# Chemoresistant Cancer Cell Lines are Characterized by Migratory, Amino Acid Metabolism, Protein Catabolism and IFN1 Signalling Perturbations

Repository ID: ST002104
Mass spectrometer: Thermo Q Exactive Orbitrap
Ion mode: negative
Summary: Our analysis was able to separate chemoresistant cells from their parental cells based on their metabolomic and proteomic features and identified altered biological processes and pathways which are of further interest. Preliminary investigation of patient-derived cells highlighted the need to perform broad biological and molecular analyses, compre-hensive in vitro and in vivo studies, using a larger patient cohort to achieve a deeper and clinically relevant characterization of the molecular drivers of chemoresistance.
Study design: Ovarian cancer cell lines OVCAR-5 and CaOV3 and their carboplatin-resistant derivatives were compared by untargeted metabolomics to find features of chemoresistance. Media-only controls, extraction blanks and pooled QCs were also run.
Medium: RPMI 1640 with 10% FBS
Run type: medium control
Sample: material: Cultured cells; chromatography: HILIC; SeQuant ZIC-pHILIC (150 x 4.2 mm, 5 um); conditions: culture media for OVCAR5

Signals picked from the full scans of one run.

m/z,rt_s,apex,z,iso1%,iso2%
356.6798,950,5.2e5,-,-,-
188.0173,950,4.7e5,-,-,-
757.4226,950,3.4e5,-,-,-
759.4206,950,3.1e5,-,-,-
209.0774,950,1.9e5,-,-,-
326.6564,950,1.9e5,-,-,-
265.7495,950,1.5e6,-,-,-
306.9675,950,1.1e6,-,-,-
158.8510,950,7.3e5,-,-,-
341.1083,950,5.9e5,-,-,-
358.6778,950,5.9e5,-,-,-
275.0229,950,3.3e5,-,-,-
91.0398,950,2.5e5,-,-,-
175.0608,950,1.9e5,-,-,-
108.0421,951,4.9e5,-,-,-
278.0000,951,4.6e5,-,-,-
222.8037,951,3.1e5,-,-,-
226.1638,951,3.1e5,-,-,-
360.6761,951,3.0e5,-,-,-
126.0170,951,2.9e5,-,-,-
183.9591,951,2.7e5,-,-,-
144.9752,952,1.4e6,-,-,-
185.9560,952,2.6e5,-,-,-
116.0714,953,1.3e6,-,-,-
322.6604,953,1.1e6,-,-,-
160.8489,953,1.0e6,-,-,-
224.8016,953,4.4e5,-,-,-
171.8473,953,1.9e5,-,-,-
488.3078,954,1.3e6,-,-,-
513.3282,954,1.3e6,1,49,13
166.0539,954,1.2e6,-,-,-
90.9711,954,4.4e5,-,-,-
166.9571,954,3.3e5,-,-,-
260.0882,954,3.1e5,-,-,-
122.9673,954,3.0e5,-,-,-
176.0714,955,1.2e6,-,-,-
739.4965,955,5.5e5,1,68,-
231.9811,955,3.8e5,-,-,-
96.9353,955,3.6e5,-,-,-
281.2480,955,3.3e5,-,-,-
